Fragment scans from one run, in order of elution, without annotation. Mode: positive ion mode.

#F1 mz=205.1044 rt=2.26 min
91.0594 8
115.0591 16
117.0637 13
118.0700 95
119.0731 6
130.0699 18
132.0855 29
133.0888 2
142.0699 22
143.0772 46
144.0851 45
145.0881 4
146.0646 100
147.0676 7
155.0654 5
159.0957 18
160.0801 3
170.0643 19
188.0746 16

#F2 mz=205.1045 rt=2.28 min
91.0597 7
115.0593 17
116.0623 2
117.0633 13
118.0700 100
119.0728 6
130.0697 18
131.0749 2
132.0857 32
133.0885 3
142.0696 22
143.0775 46
144.0851 47
145.0877 3
146.0648 98
147.0682 6
155.0644 6
159.0964 17
160.0803 3
170.0645 18
188.0747 17

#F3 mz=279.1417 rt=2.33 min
70.0711 7
84.0860 2
91.0597 21
92.0640 2
100.0802 12
110.0751 5
116.0762 25
118.0919 8
119.0543 21
120.0864 16
121.0691 2
123.0838 4
129.1056 2
136.0804 100
137.0842 5
147.0495 2
166.0916 4

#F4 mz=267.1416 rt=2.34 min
74.0664 8
110.0754 13
120.0853 100
121.0899 7
122.0747 4
131.0529 4
132.0864 5
146.0672 7
149.0212 4
149.0653 5
158.1001 7
159.1057 4
166.0909 22
211.0330 4

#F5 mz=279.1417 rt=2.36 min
70.0716 6
86.1034 2
91.0591 19
100.0808 14
110.0770 5
116.0756 29
117.0777 2
118.0911 8
119.0542 25
120.0848 17
123.0842 6
136.0805 100
137.0843 6
156.0835 2
166.0916 4

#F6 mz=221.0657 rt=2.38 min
84.0862 5
86.1015 7
107.0655 15
108.0731 69
109.0758 5
110.0742 6
120.0881 19
126.0623 5
146.0652 8
158.1050 5
159.0840 12
170.0754 10
185.0872 66
186.0944 100
187.0954 8

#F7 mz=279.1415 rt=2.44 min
70.0719 6
84.0870 2
91.0600 15
116.0752 23
118.0707 3
119.0542 20
120.0860 12
136.0805 100
137.0831 7
166.0901 3

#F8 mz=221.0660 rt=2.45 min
70.0712 3
79.0347 5
80.0574 4
84.0868 4
86.1012 3
103.0602 2
107.0649 25
108.0735 69
120.0866 5
136.0819 3
137.0637 3
159.0843 11
161.0806 2
169.0691 6
170.0757 5
185.0866 80
186.0943 100
187.0956 7
221.0625 27

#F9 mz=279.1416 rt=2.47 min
70.0716 7
91.0600 18
116.0759 25
119.0539 20
120.0570 2
120.0862 8
136.0807 100
137.0835 7
147.0474 3

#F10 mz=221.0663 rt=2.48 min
70.0707 4
84.0872 8
107.0658 28
108.0536 4
108.0738 95
110.0790 7
159.0857 6
169.0672 8
185.0864 72
186.0938 100
187.0907 11
219.1533 5
221.0626 31

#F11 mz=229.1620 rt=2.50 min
69.0773 7
70.0715 43
72.0885 7
84.0877 7
86.1027 73
87.1036 6
110.0581 5
110.0763 15
116.0759 100
120.0862 7
130.0921 10
175.1229 14
181.9564 4

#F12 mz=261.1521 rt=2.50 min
69.0778 5
70.0713 9
84.0502 68
84.0874 19
86.1019 100
101.0745 7
110.0756 11
118.0684 6
120.0855 16
129.1059 11
130.0549 23
130.0916 12
132.1073 82
136.0820 7
142.0558 9
143.1226 31
144.0875 14
146.0647 15
147.0535 5
147.1188 14
158.0991 7
159.0977 12
169.0942 6
170.0614 5
170.1208 7
175.1219 7
189.1281 15
197.1322 5
198.1187 20
244.1222 11

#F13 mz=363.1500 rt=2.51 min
74.0660 3
86.0405 11
86.1008 7
110.0765 10
111.0604 4
113.0757 5
120.0842 3
129.1081 3
130.0917 3
131.0862 3
132.0871 2
140.0763 6
141.0720 4
144.0852 4
148.0452 4
148.0660 4
150.0609 7
156.0825 2
159.0973 2
160.1000 2
176.0741 3
178.1398 4
184.1120 3
186.1257 2
205.1020 4
219.0820 2
223.1591 4
232.1110 5
233.1021 3
260.1058 33
261.1082 7
276.1026 2
278.1160 39
279.1192 6
304.0964 100
305.0993 10

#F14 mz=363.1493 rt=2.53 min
84.0512 2
84.0875 2
86.0398 13
86.1030 6
110.0763 7
111.0606 6
113.0753 6
120.0862 4
129.1091 2
132.1078 6
140.0761 4
141.0702 3
144.0864 4
147.1160 3
148.0633 2
150.0596 9
156.0812 2
167.0876 2
176.0763 6
178.1398 3
190.0560 2
205.1006 5
231.0816 3
232.1116 5
233.0947 4
260.1061 35
261.1120 4
276.1013 3
278.1172 35
279.1214 4
304.0962 100
305.1002 13
306.1009 2

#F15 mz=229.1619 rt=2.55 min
69.0760 8
70.0714 31
84.0865 6
86.1021 75
87.1055 2
110.0755 6
116.0754 100
117.0765 3
120.0868 2
129.1073 3
156.0797 2
175.1225 2
182.1225 2

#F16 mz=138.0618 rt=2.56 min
78.0405 35
79.0476 32
80.0551 7
96.0497 20
106.0345 2
108.0487 9
109.0550 2
110.0647 2
124.0427 9
136.0432 2
138.0604 100

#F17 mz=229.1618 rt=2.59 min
69.0774 6
70.0718 29
84.0863 5
86.1021 57
110.0784 3
116.0756 100
117.0804 4
129.1058 3
130.0896 3
175.1192 2

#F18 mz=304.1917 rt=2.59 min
72.0873 46
74.0656 21
81.0751 13
84.0502 10
84.0867 30
85.0347 27
86.1023 100
100.0815 95
101.0777 23
102.0965 83
110.0751 23
115.0822 18
123.1214 42
125.0645 51
127.0902 10
128.1131 10
129.1071 18
130.0903 9
132.1075 51
136.0804 17
137.1120 29
143.0742 22
144.1071 14
145.1014 84
146.0855 28
147.1204 14
169.1371 16
173.0957 23
185.1684 23
187.1474 16
197.1333 13
203.1450 11
217.1372 9
227.0951 11
233.1515 13
302.1991 20

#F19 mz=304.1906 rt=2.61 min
72.0877 22
74.0666 25
84.0880 12
85.0340 40
86.1023 62
97.0717 15
100.0811 100
101.0776 10
102.0963 18
110.0758 21
115.0818 17
123.1231 8
125.0642 52
128.0748 8
129.1080 11
130.0924 11
132.1057 26
136.0792 12
137.1118 10
143.0764 25
144.1057 10
145.1017 74
146.0864 17
147.1170 12
156.0817 12
157.1364 7
173.0970 19
175.1225 7
185.1704 15
187.1471 9
197.1302 9
203.1449 14
215.1425 7
227.0955 15
233.1510 15
245.1290 9

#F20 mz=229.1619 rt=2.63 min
69.0774 2
70.0715 34
71.0758 2
72.0869 31
84.0870 6
86.1019 66
110.0785 2
116.0754 100
117.0797 3
120.0865 2
130.0915 4
132.1058 3
147.1182 2
185.0755 3

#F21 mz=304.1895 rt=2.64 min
74.0665 15
82.0713 10
84.0871 15
85.0338 52
86.1017 41
97.0711 11
100.0806 63
101.0791 11
110.0762 19
115.0797 20
116.0752 8
120.0846 8
125.0645 100
129.1066 17
130.0909 8
132.1066 41
136.0795 7
137.1118 19
143.0758 34
144.1051 17
145.1022 84
146.0860 11
146.1056 7
156.0832 8
169.1380 10
173.0968 18
185.1681 7
197.1311 7
203.1430 13
217.1347 10
221.1684 8
227.0942 22
233.1534 10
245.1033 12
245.1310 11
259.1702 7

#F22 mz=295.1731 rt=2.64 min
70.0717 14
72.0880 12
84.0868 34
86.1020 100
91.0620 6
110.0755 15
119.0551 6
120.0864 32
121.0895 7
122.0295 10
122.0754 5
123.0480 14
124.0795 8
127.0929 6
129.1077 25
130.0899 19
136.0807 43
137.0637 36
141.1073 6
147.0498 6
147.1170 23
154.0879 5
165.0595 21
166.0897 6
167.0770 6
175.1242 24
182.0877 16
185.1665 7
187.1135 8
225.0355 7
236.1310 10
239.1106 7
246.1872 6
272.1817 8
293.1487 8
295.1706 9

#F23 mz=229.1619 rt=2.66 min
70.0717 35
72.0869 35
84.0869 3
86.1019 50
116.0756 100
117.0783 4
149.0652 2

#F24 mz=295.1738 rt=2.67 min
69.0766 9
70.0718 6
72.0868 9
84.0860 27
86.1022 100
87.1051 5
107.0548 7
110.0755 11
116.0768 5
120.0857 32
123.0450 9
124.0814 6
129.1076 21
130.0901 24
136.0796 46
137.0648 15
143.0483 7
147.0481 14
147.1167 18
156.0796 5
158.0952 5
162.0562 5
165.0582 25
166.0658 7
175.1233 6
182.0852 9
183.1166 5
187.1141 5
201.1254 9
236.1313 4
239.1056 5
246.1839 6
248.1517 5
258.1487 6
293.1482 4
293.1909 6

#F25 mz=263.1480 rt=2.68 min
69.0777 3
70.0723 18
72.0867 6
84.0518 4
84.0877 9
86.0785 2
86.1014 11
103.0574 2
107.0529 3
110.0762 12
115.0614 3
118.0709 3
120.0863 16
121.0922 3
122.0407 4
129.1085 4
130.0690 6
132.0828 5
137.0645 100
142.0702 7
143.0717 2
144.0863 6
146.0662 5
155.0683 2
156.0813 3
158.0937 3
159.0976 10
160.0950 3
170.0647 35
171.0672 4
175.1225 3
179.0726 4
188.0734 7
245.0976 3
250.1478 7
261.1333 4

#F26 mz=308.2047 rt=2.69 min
72.0865 2
84.0869 6
86.1020 5
110.0756 3
120.0853 2
128.1133 2
129.1065 3
130.0918 4
136.1045 2
137.1118 100
138.1150 7
150.1192 4
163.1264 3
203.1568 3
205.1731 5
220.1846 11
221.1686 42
222.1718 6
222.1992 6
246.1993 4
262.1952 14
263.1957 2
264.2103 59
265.2127 9
266.1898 32
267.1927 5
290.1885 4

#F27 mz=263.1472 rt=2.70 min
70.0713 44
72.0878 9
84.0510 6
84.0866 18
86.1016 12
110.0761 22
115.0588 7
118.0692 8
120.0858 48
122.0756 7
129.1079 8
130.0712 12
130.0909 7
135.0476 5
136.0798 13
137.0649 53
142.0697 15
143.0746 5
144.0862 6
145.0316 5
145.0807 10
146.0649 6
151.0826 7
159.0943 8
166.0697 4
170.0644 100
171.0677 16
177.0586 4
179.0770 8
188.0751 19
195.0898 7
235.1498 6
239.1185 5
245.1363 5
250.1463 7
263.1438 10

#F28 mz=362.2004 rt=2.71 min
74.0674 17
84.0496 23
84.0870 14
86.1017 63
101.0761 11
102.0596 15
110.0770 18
112.0810 10
120.0861 17
129.1057 8
130.0675 9
130.0909 9
132.1071 24
136.0809 21
140.0745 60
141.0699 11
156.0846 9
158.0858 30
159.0841 12
160.0804 7
167.0860 13
168.0694 19
175.1280 8
178.1387 12
185.0967 20
187.1485 9
195.0828 10
197.1325 29
199.1840 11
201.1289 7
203.1067 100
214.1645 7
231.1004 15
243.1391 31
247.1312 11
251.1531 11

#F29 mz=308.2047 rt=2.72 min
70.0712 4
72.0876 3
84.0508 2
84.0870 7
86.1013 12
110.0760 8
120.0865 6
128.1122 5
129.1062 8
130.0911 5
136.1024 3
137.0648 2
137.1118 100
138.1144 8
140.0759 2
141.1055 3
147.1173 2
150.0654 3
150.1195 6
156.0788 5
163.1260 3
166.0563 2
175.1231 5
196.0663 2
205.1745 5
220.1828 11
221.1685 43
222.1693 5
222.1996 7
246.2004 3
262.1952 16
264.2103 59
265.2130 7
266.1887 33
267.1905 3
290.1917 6

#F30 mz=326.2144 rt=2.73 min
70.0724 36
84.0862 21
86.1020 38
98.0649 12
110.0758 49
113.0750 9
116.0754 30
120.0855 25
122.0731 8
124.0467 8
128.0758 12
129.1068 11
130.0921 9
131.0865 13
132.1076 16
134.0642 20
136.0814 24
137.0641 25
151.0913 10
152.0736 8
156.0815 10
162.0599 23
166.0892 17
180.0674 14
183.1553 18
189.1277 8
194.0840 12
195.0806 8
211.1455 9
213.1277 100
214.1292 12
225.1053 8
253.1007 8
261.1306 8
282.1846 40
324.1969 10

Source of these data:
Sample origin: Mus musculus
Acquired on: impact
Study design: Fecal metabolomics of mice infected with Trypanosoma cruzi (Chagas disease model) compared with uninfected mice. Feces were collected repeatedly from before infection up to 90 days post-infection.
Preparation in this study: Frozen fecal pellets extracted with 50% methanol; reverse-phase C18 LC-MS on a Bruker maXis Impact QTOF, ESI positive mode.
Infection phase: post
Treatment: Trypanosoma cruzi infection (CL+Luc)
Time: day 14 post-infection
Extract: 50% methanol
Material: feces
Latitude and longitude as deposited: 32.84 N, 117.26 W
Health: Chagas disease (infected)
Method: LC-MS C18 positive ESI, maXis Impact
Keywords: Chagas, fecal, Trypanosoma cruzi
